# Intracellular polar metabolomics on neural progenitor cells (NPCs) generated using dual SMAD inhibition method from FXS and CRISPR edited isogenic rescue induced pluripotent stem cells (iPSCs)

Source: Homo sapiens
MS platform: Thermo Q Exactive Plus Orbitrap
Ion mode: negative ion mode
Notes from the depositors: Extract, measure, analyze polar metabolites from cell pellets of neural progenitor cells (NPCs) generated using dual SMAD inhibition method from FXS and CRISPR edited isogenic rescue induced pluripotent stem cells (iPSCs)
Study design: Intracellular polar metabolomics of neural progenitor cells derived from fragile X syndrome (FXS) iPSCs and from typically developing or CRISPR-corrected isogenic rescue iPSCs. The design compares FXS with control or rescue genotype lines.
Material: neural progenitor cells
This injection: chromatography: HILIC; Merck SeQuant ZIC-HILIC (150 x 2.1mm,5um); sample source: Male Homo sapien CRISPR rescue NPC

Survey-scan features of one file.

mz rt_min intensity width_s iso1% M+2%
312.172 10.71 1.1e5 36 - -
110.043 10.71 9.5e4 9 - -
228.921 10.71 8.8e4 12 - -
146.054 10.71 8.8e4 6 - -
484.880 10.71 8.5e4 23 31 -
308.072 10.71 8.4e4 26 - -
243.062 10.72 5.0e5 11 10 -
96.976 10.74 6.6e5 12 - -
139.006 10.74 2.1e5 33 - -
304.079 10.74 9.3e4 7 - -
325.184 10.76 5.0e5 35 - -
113.034 10.76 3.5e5 12 - -
339.200 10.76 2.1e5 33 - -
633.129 10.76 1.8e5 12 24 -
185.056 10.76 1.1e5 6 - -
236.988 10.77 1.2e5 34 - -
311.169 10.79 5.4e5 33 - -
275.018 10.79 3.5e5 9 8 -
259.013 10.79 2.7e5 29 - -
297.153 10.79 2.2e5 35 - -
709.113 10.79 1.2e5 7 - -
135.011 10.79 1.1e5 35 - -
667.065 10.79 1.1e5 16 57 57
150.055 10.79 1.0e5 30 - -
130.035 10.79 8.1e4 29 - -
125.043 10.79 7.9e4 9 - -
397.038 10.79 1.1e5 8 - -
404.044 10.81 2.6e5 6 15 7
79.956 10.81 1.9e5 12 - -
154.086 10.81 1.0e5 10 - -
158.071 10.81 1.0e5 9 - -
345.025 10.81 3.0e5 6 14 -
426.880 10.81 1.9e5 8 25 21
306.068 10.81 1.1e5 10 - -
348.903 10.83 8.3e5 8 19 12
85.028 10.83 8.1e5 55 - -
270.925 10.83 7.0e5 6 - -
133.051 10.83 6.6e5 26 - -
330.892 10.83 3.6e5 7 20 11
98.963 10.83 3.5e5 9 - -
97.958 10.83 3.0e5 10 - -
96.962 10.83 2.8e5 7 - -
175.936 10.83 2.5e5 7 - -
158.046 10.83 2.3e5 11 - -
213.089 10.83 1.9e5 10 - -
201.078 10.83 1.9e5 33 - -
164.046 10.83 1.7e5 9 - -
183.067 10.83 1.5e5 16 - -
200.093 10.83 1.5e5 14 - -
401.051 10.83 1.3e5 8 - -
161.082 10.83 1.3e5 10 - -
132.019 10.83 1.3e5 14 - -
164.082 10.83 1.2e5 13 - -
205.072 10.83 1.2e5 9 - -
191.093 10.83 9.4e4 9 - -
96.989 10.83 9.3e4 9 - -
185.046 10.83 8.8e4 9 - -
158.035 10.83 8.6e4 9 - -
253.914 10.84 1.8e5 7 - -
408.869 10.84 8.8e4 10 23 -
138.970 10.86 2.7e5 13 - -
176.932 10.86 2.5e5 7 - -
94.992 10.86 1.9e5 16 - -
216.909 10.86 1.4e5 7 - -
118.941 10.86 1.2e5 10 - -
181.050 10.86 8.9e4 40 - -
254.904 10.86 1.4e5 7 - -
579.208 10.86 8.4e4 20 - -
196.923 10.88 2.1e5 7 - -
338.005 10.88 8.0e4 26 - -
288.987 10.89 9.9e4 8 - -
121.039 10.91 8.5e5 6 - -
111.019 10.91 7.3e5 65 - -
119.024 10.91 2.4e5 10 - -
103.002 10.91 1.8e5 56 - -
178.061 10.91 1.4e5 14 - -
176.057 10.91 1.3e5 14 - -
189.040 10.91 1.0e5 37 - -
142.040 10.91 9.2e4 9 - -
136.039 10.91 8.6e4 62 - -
139.003 10.91 8.1e4 14 - -
293.997 10.91 2.4e5 22 - -
120.065 10.93 5.0e5 112 - -
191.007 10.93 2.3e5 6 - -
252.960 10.93 1.4e5 11 - -
153.055 10.93 8.8e4 29 - -
102.026 10.93 8.3e4 133 - -
373.971 10.93 1.4e5 26 - -
251.962 10.95 9.1e5 13 22 -
124.039 10.95 9.0e5 52 - -
191.010 10.95 6.2e5 10 - -
371.974 10.95 2.6e5 22 - -
442.017 10.95 2.6e5 13 10 -
191.001 10.95 1.7e5 16 - -
602.907 10.95 1.2e5 17 23 -
360.024 10.95 1.0e5 10 - -
402.995 10.98 3.5e5 13 9 7
493.947 10.98 1.9e5 6 28 -
250.986 10.98 9.8e4 19 - -
374.967 10.98 8.0e4 10 - -
154.086 10.98 8.0e4 20 - -
294.993 10.98 8.6e5 20 - -
522.942 10.98 2.7e5 13 21 14
542.928 10.98 1.3e5 17 - -
290.968 10.98 9.9e4 11 - -
372.971 11.00 9.6e5 23 - -
212.988 11.00 2.8e5 10 - -
164.046 11.00 2.3e5 14 - -
130.997 11.00 2.0e5 22 - -
152.046 11.00 2.0e5 16 - -
450.949 11.00 2.0e5 22 23 -
392.904 11.00 1.8e5 10 - -
126.988 11.00 1.6e5 11 - -
185.082 11.00 1.5e5 16 - -
421.960 11.00 1.1e5 13 - -
154.061 11.00 1.0e5 7 - -
213.078 11.00 9.6e4 14 - -
178.072 11.00 8.7e4 14 - -
134.052 11.00 8.0e4 11 - -
74.992 11.03 5.1e5 29 - -
175.062 11.03 4.3e5 16 - -
189.078 11.03 3.6e5 16 - -
174.012 11.03 3.4e5 14 20 -
230.999 11.03 2.6e5 11 - -
177.077 11.03 2.5e5 16 - -
213.089 11.03 1.9e5 14 - -
200.094 11.03 1.6e5 14 - -
164.082 11.03 1.4e5 17 - -
162.077 11.03 1.2e5 16 - -
86.031 11.03 1.2e5 23 - -
204.088 11.03 9.5e4 12 - -
76.990 11.03 9.2e4 20 - -
108.019 11.05 5.9e5 16 - -
162.066 11.05 4.1e5 16 - -
138.066 11.05 2.9e5 16 - -
119.024 11.05 2.7e5 16 - -
190.073 11.05 2.7e5 16 - -
116.024 11.05 2.6e5 16 - -
135.030 11.05 2.3e5 26 - -
133.040 11.05 2.3e5 16 - -
108.055 11.05 1.9e5 17 - -
96.055 11.05 1.8e5 17 - -
191.056 11.05 1.7e5 16 - -
200.057 11.05 1.6e5 16 - -
133.059 11.05 1.6e5 16 - -
146.054 11.05 1.6e5 13 - -
176.046 11.05 1.5e5 16 - -
110.043 11.05 1.5e5 14 - -
138.030 11.05 1.4e5 16 - -
185.046 11.05 1.4e5 6 - -
158.035 11.05 1.3e5 14 - -
203.057 11.05 1.2e5 20 - -
142.040 11.05 1.2e5 14 - -
199.073 11.05 1.1e5 7 - -
162.030 11.05 1.1e5 14 - -
100.003 11.05 1.1e5 14 - -
170.046 11.05 1.0e5 20 - -
75.993 11.05 8.0e4 10 - -
191.011 11.07 7.4e5 22 - -
168.990 11.07 3.3e5 16 - -
191.037 11.07 1.4e5 14 - -
194.027 11.07 1.2e5 19 - -
155.045 11.07 8.0e4 16 - -
91.029 11.10 7.7e5 7 - -
191.012 11.10 6.4e5 10 - -
259.022 11.10 1.5e5 16 - -
134.041 11.10 9.8e4 7 - -
133.051 11.12 4.6e5 10 - -
74.992 11.12 4.0e5 9 - -
210.078 11.12 1.9e5 14 - -
173.083 11.12 1.9e5 16 - -
244.046 11.12 1.8e5 17 - -
190.933 11.12 1.6e5 16 - -
119.060 11.12 1.4e5 14 - -
212.094 11.12 1.2e5 16 - -
199.062 11.12 1.1e5 16 - -
115.029 11.12 8.0e4 7 - -
478.922 11.13 9.3e4 15 10 -
262.057 11.15 2.8e5 18 - -
360.971 11.15 2.7e5 19 - -
157.013 11.17 4.1e5 12 - -
604.071 11.17 3.3e5 11 - -
205.035 11.17 2.6e5 16 - -
76.003 11.17 1.5e5 10 - -
263.041 11.17 1.2e5 14 - -
380.945 11.17 8.7e4 12 - -
236.902 11.17 8.5e4 17 - -
121.040 11.19 9.1e5 17 9 -
136.050 11.19 6.3e5 12 - -
97.028 11.19 5.7e5 80 - -
166.061 11.19 1.7e5 16 - -
458.923 11.20 2.0e5 12 - -
314.880 11.20 1.2e5 14 12 -
191.029 11.22 3.6e5 16 - -
254.913 11.22 1.7e5 17 - -
191.044 11.22 1.1e5 9 - -
399.958 11.22 9.2e4 12 - -
184.985 11.22 9.0e4 12 - -
95.060 11.22 8.3e4 36 - -
476.933 11.22 8.0e4 10 - -
313.891 11.24 1.6e5 25 19 -
175.946 11.24 1.2e5 20 - -
209.030 11.24 9.0e4 51 - -
236.910 11.25 1.0e5 25 - -
312.891 11.27 9.7e5 23 - -
85.028 11.27 8.7e5 4 - -
251.470 11.27 5.5e5 13 24 -
330.902 11.27 4.4e5 25 24 -
503.947 11.27 3.3e5 14 - -
390.869 11.27 2.0e5 26 - -
408.879 11.27 1.6e5 18 20 -
253.924 11.27 1.3e5 23 - -
521.957 11.27 1.3e5 13 20 12
348.912 11.27 1.2e5 19 - -
314.888 11.27 9.8e4 30 - -
254.921 11.27 9.6e4 20 - -
154.050 11.27 9.0e4 22 - -
308.507 11.27 8.7e4 10 - -
426.890 11.27 7.9e4 19 16 -
368.999 11.27 2.4e5 14 11 -
135.944 11.29 9.8e5 14 - -
294.881 11.29 2.4e5 25 - -
235.913 11.29 1.6e5 23 - -
372.858 11.29 1.5e5 22 - -
402.056 11.29 1.3e5 10 - -
260.513 11.29 1.2e5 9 - -
444.012 11.29 1.2e5 7 - -
402.011 11.29 8.7e4 13 - -
230.529 11.29 4.5e5 11 17 -
269.519 11.31 2.3e5 7 - -
116.024 11.31 2.0e5 6 - -
135.030 11.31 1.9e5 12 - -
89.013 11.31 1.5e5 7 - -
462.067 11.31 1.3e5 10 16 -
156.056 11.31 1.2e5 6 - -
211.073 11.31 1.1e5 9 - -
122.975 11.31 1.1e5 39 - -
212.094 11.31 1.0e5 16 - -
213.078 11.31 1.0e5 7 - -
152.046 11.31 9.5e4 6 - -
165.077 11.31 9.3e4 6 - -
217.072 11.31 8.6e4 6 - -
176.046 11.31 8.3e4 7 - -
504.948 11.31 8.0e4 14 51 -
502.930 11.32 2.2e5 23 24 -
85.028 11.34 7.6e5 4 - -
94.003 11.34 1.3e5 6 - -
133.059 11.34 9.2e4 30 - -
287.052 11.34 1.3e5 10 12 -
129.018 11.36 8.7e5 40 8 -
154.998 11.36 2.9e5 12 - -
106.980 11.39 1.6e5 87 - -
174.012 11.41 1.4e5 16 - -
154.965 11.41 1.0e5 17 - -
94.992 11.43 2.7e5 27 - -
94.976 11.46 1.7e5 14 - -
161.008 11.46 1.3e5 13 - -
118.021 11.46 1.0e5 30 - -
152.001 11.48 3.6e5 56 - -
131.081 11.48 2.3e5 19 - -
245.030 11.48 1.7e5 16 7 -
135.030 11.48 1.5e5 6 - -
432.126 11.49 2.4e5 15 16 -
74.992 11.51 4.1e5 25 - -
124.006 11.51 1.5e5 74 - -
152.046 11.55 1.5e5 12 - -
166.061 11.55 1.2e5 26 - -
134.071 11.55 1.1e5 19 - -
134.041 11.55 1.1e5 29 - -
199.073 11.55 8.3e4 14 - -
279.505 11.55 8.1e4 10 - -
307.081 11.56 1.5e5 66 - -
240.516 11.58 1.8e5 9 19 -
208.534 11.58 1.7e5 10 - -
418.111 11.60 1.2e5 9 18 -
464.099 11.61 1.2e5 12 19 -
304.061 11.63 6.7e5 11 - -
135.030 11.63 1.3e5 7 - -
172.949 11.63 8.1e4 25 - -
94.976 11.65 1.7e5 14 - -
94.992 11.67 2.9e5 19 - -
404.095 11.67 1.6e5 14 18 -
116.982 11.70 1.5e5 22 - -
583.103 11.70 9.9e4 17 23 -
404.132 11.70 2.1e5 12 - -
76.990 11.72 8.6e4 45 - -
302.052 11.73 1.7e5 13 13 -
94.976 11.75 1.4e5 19 - -
254.991 11.75 9.0e4 14 - -
135.030 11.77 1.5e5 9 - -
318.848 11.77 1.1e5 32 - -
315.849 11.77 9.0e4 27 - -
175.946 11.80 8.4e4 17 - -
237.007 11.80 1.6e5 10 - -
499.150 11.80 1.3e5 64 - -
325.185 11.82 7.7e5 68 19 5
170.996 11.82 3.9e5 77 - -
237.871 11.82 2.7e5 22 - -
234.872 11.82 2.6e5 22 - -
390.116 11.82 2.4e5 10 16 -
265.148 11.82 2.0e5 68 - -
312.172 11.82 1.5e5 64 - -
316.848 11.82 8.5e4 32 - -
275.008 11.82 9.1e4 11 - -
240.871 11.84 4.5e5 22 - -
248.023 11.84 3.8e5 10 - -
204.033 11.84 3.6e5 13 - -
238.870 11.84 3.2e5 20 - -
236.870 11.84 1.8e5 19 - -
242.873 11.84 1.8e5 20 - -
239.871 11.84 1.7e5 21 - -
135.030 11.84 1.5e5 6 - -
402.995 11.85 1.3e5 10 11 -
137.939 11.87 9.0e5 38 - -
601.010 11.87 1.7e5 12 17 -
170.045 11.87 8.2e4 35 - -
386.034 11.87 5.1e5 10 11 7
297.153 11.87 3.3e5 68 19 -
311.169 11.89 8.5e5 66 - -
485.880 11.89 2.8e5 36 - -
139.006 11.89 2.6e5 66 - -
376.100 11.89 2.0e5 12 15 -
313.891 11.89 1.4e5 14 - -
139.937 11.89 1.3e5 25 - -
162.955 11.89 1.1e5 25 - -
388.892 11.90 1.6e5 44 - -
248.080 11.90 1.2e5 27 43 -
564.856 11.90 8.7e4 54 - -
74.992 11.92 3.9e5 22 - -
202.942 11.92 3.4e5 43 - -
339.200 11.92 3.2e5 64 - -
486.878 11.92 2.1e5 39 - -
271.473 11.92 1.9e5 14 - -
204.938 11.92 1.5e5 33 - -
109.941 11.92 1.4e5 27 - -
115.910 11.92 8.9e4 36 - -
543.953 11.94 8.4e5 16 26 -
336.899 11.94 1.5e5 29 - -
485.135 11.94 1.3e5 59 - -
474.843 11.94 2.1e5 27 - -
396.866 11.94 1.7e5 26 - -
562.858 11.96 3.7e5 36 30 -
135.011 11.96 1.1e5 69 - -
545.952 11.97 1.3e5 20 16 -
135.030 11.99 1.8e5 9 - -
94.976 11.99 1.5e5 10 - -
89.013 11.99 1.1e5 13 - -
229.954 11.99 9.5e4 23 - -
205.073 11.99 9.3e4 29 - -
142.040 11.99 9.1e4 27 - -
110.043 11.99 8.0e4 38 - -
237.124 12.01 5.4e5 68 - -
640.836 12.01 1.1e5 52 34 32
544.848 12.02 1.0e5 55 30 -
210.931 12.04 2.5e5 58 - -
466.870 12.04 1.4e5 43 25 -
411.090 12.04 1.3e5 57 - -
208.934 12.06 6.3e5 58 - -
74.992 12.06 4.0e5 9 - -
231.014 12.06 1.0e5 11 - -
172.949 12.06 9.2e4 20 - -
140.071 12.08 9.6e4 84 - -
134.051 12.11 1.1e5 30 - -
247.046 12.11 9.0e4 12 - -
98.035 12.13 8.6e4 12 - -
194.939 12.18 1.2e5 61 - -
204.998 12.21 1.1e5 13 - -
310.902 12.23 9.5e5 26 - -
370.869 12.23 3.3e5 29 27 -
293.891 12.23 2.8e5 26 7 -
311.902 12.23 1.9e5 24 - -
294.889 12.23 1.7e5 26 - -
94.976 12.23 1.6e5 13 - -
94.976 12.23 1.4e5 20 - -
288.909 12.23 1.1e5 25 - -
133.050 12.25 5.0e5 38 - -
286.912 12.25 2.5e5 25 - -
135.030 12.25 2.2e5 13 - -
116.024 12.25 1.6e5 14 - -
183.067 12.25 1.4e5 16 - -
188.057 12.25 1.4e5 16 - -
156.056 12.25 1.4e5 10 - -
166.061 12.25 1.3e5 22 - -
178.061 12.25 1.2e5 16 - -
191.093 12.25 1.2e5 22 - -
158.035 12.25 1.2e5 9 - -
200.094 12.25 1.1e5 30 - -
135.019 12.25 1.1e5 10 - -
146.054 12.25 1.1e5 9 - -
211.073 12.25 1.1e5 14 - -
158.071 12.25 1.0e5 16 - -
161.082 12.25 1.0e5 22 - -
203.093 12.25 9.8e4 14 - -
162.030 12.25 9.5e4 7 - -
213.078 12.25 9.1e4 62 - -
149.035 12.25 9.1e4 14 - -
176.046 12.25 9.1e4 22 - -
132.019 12.25 9.0e4 9 - -
203.057 12.25 8.8e4 22 - -
135.067 12.25 8.7e4 22 - -
